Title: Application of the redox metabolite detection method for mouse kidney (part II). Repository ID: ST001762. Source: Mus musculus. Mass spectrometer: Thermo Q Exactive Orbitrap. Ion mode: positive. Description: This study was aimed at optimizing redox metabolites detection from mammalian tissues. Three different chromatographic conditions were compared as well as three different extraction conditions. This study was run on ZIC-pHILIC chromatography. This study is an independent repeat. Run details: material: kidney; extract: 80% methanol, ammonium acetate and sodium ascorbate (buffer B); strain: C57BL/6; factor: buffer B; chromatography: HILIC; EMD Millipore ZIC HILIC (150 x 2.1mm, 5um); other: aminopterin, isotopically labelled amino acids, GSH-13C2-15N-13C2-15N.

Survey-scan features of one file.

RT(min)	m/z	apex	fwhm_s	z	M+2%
5.44	457.080	3.8e4	9	-	-
5.44	405.300	3.7e4	16	-	-
5.46	129.066	2.1e5	21	-	-
5.46	144.108	1.2e5	9	-	-
5.46	335.006	8.1e4	18	-	-
5.46	124.036	5.7e4	16	-	-
5.49	401.251	3.8e5	24	1	-
5.49	111.055	1.3e5	27	-	-
5.49	159.019	9.2e4	18	-	-
5.49	308.097	7.8e4	31	-	-
5.49	209.092	6.8e4	16	-	-
5.49	140.013	5.6e4	19	-	-
5.49	160.181	4.3e4	16	-	-
5.51	353.107	2.1e5	10	-	-
5.51	261.121	1.7e5	27	-	-
5.51	308.279	4.4e4	21	-	-
5.51	376.060	4.2e4	10	-	-
5.51	144.055	3.7e4	9	-	-
5.54	122.069	4.7e4	16	-	-
5.54	269.124	4.5e4	13	-	-
5.56	218.071	1.4e5	15	-	-
5.56	298.114	1.2e5	27	-	-
5.56	411.147	1.2e5	13	-	-
5.56	272.143	1.2e5	24	-	-
5.56	330.079	1.1e5	18	-	-
5.56	293.065	1.0e5	18	-	-
5.56	244.129	8.3e4	18	-	-
5.56	233.042	8.0e4	13	-	-
5.56	351.095	5.0e4	22	-	-
5.56	853.723	4.8e4	12	-	-
5.56	360.978	4.5e4	18	-	-
5.56	882.759	4.5e4	10	-	-
5.56	612.182	4.3e4	27	-	-
5.59	321.042	4.0e5	15	-	-
5.59	168.077	1.5e5	24	-	-
5.59	320.045	1.2e5	15	-	-
5.59	419.133	1.0e5	10	-	-
5.59	239.050	9.5e4	19	-	-
5.59	145.099	8.2e4	19	-	-
5.59	251.100	8.1e4	12	-	-
5.59	113.060	7.3e4	95	-	-
5.59	370.233	5.7e4	9	-	-
5.59	200.176	5.6e4	19	-	-
5.59	907.769	5.3e4	21	-	-
5.59	223.064	5.2e4	22	-	-
5.59	193.122	3.9e4	19	-	-
5.59	217.154	3.8e4	16	-	-
5.59	880.743	3.7e4	12	-	-
5.61	229.118	2.5e5	21	-	-
5.61	250.051	1.1e5	24	-	-
5.61	176.066	9.4e4	21	-	-
5.61	521.381	5.8e4	19	-	-
5.61	127.039	5.3e4	21	-	-
5.61	260.149	5.1e4	18	-	-
5.61	415.211	3.8e4	9	-	-
5.64	212.113	4.7e5	21	-	-
5.64	442.209	1.2e5	12	-	-
5.64	226.118	1.2e5	24	-	-
5.64	138.116	1.0e5	28	-	-
5.64	180.087	9.2e4	21	-	-
5.64	493.350	6.8e4	15	-	-
5.64	200.032	6.6e4	10	-	-
5.64	153.127	6.1e4	77	-	-
5.64	156.077	6.1e4	22	-	-
5.66	162.068	2.6e5	15	-	-
5.66	316.086	2.5e5	21	-	-
5.66	259.103	2.3e5	19	-	-
5.66	85.028	2.0e5	12	-	-
5.66	232.129	1.7e5	16	-	-
5.66	233.113	1.4e5	19	-	-
5.66	344.118	1.3e5	15	-	-
5.66	281.085	1.2e5	18	-	-
5.66	316.188	6.1e4	19	-	-
5.66	264.170	5.4e4	21	-	-
5.69	427.109	4.1e5	28	-	-
5.69	414.178	1.5e5	16	-	-
5.69	219.170	1.3e5	12	-	-
5.69	463.147	9.3e4	34	-	-
5.69	186.087	8.4e4	12	-	-
5.69	252.159	8.0e4	19	-	-
5.69	255.095	4.2e4	12	-	-
5.71	241.079	9.7e4	9	-	-
5.71	215.102	8.2e4	9	-	-
5.71	930.845	7.0e4	24	-	-
5.71	186.076	5.1e4	9	-	-
5.71	115.112	4.5e4	9	-	-
5.74	206.040	3.6e5	22	-	-
5.74	162.082	3.4e5	10	-	-
5.74	205.117	1.5e5	19	-	-
5.74	146.053	1.3e5	13	-	-
5.74	438.379	6.6e4	146	-	-
5.74	105.954	6.0e4	15	-	-
5.74	332.999	6.0e4	31	-	-
5.74	170.118	6.0e4	18	-	-
5.76	222.043	4.0e5	27	-	-
5.76	144.065	2.3e5	21	-	-
5.76	452.139	2.2e5	13	-	-
5.76	152.071	1.2e5	16	-	-
5.76	115.075	6.3e4	83	-	-
5.76	142.123	5.3e4	25	-	-
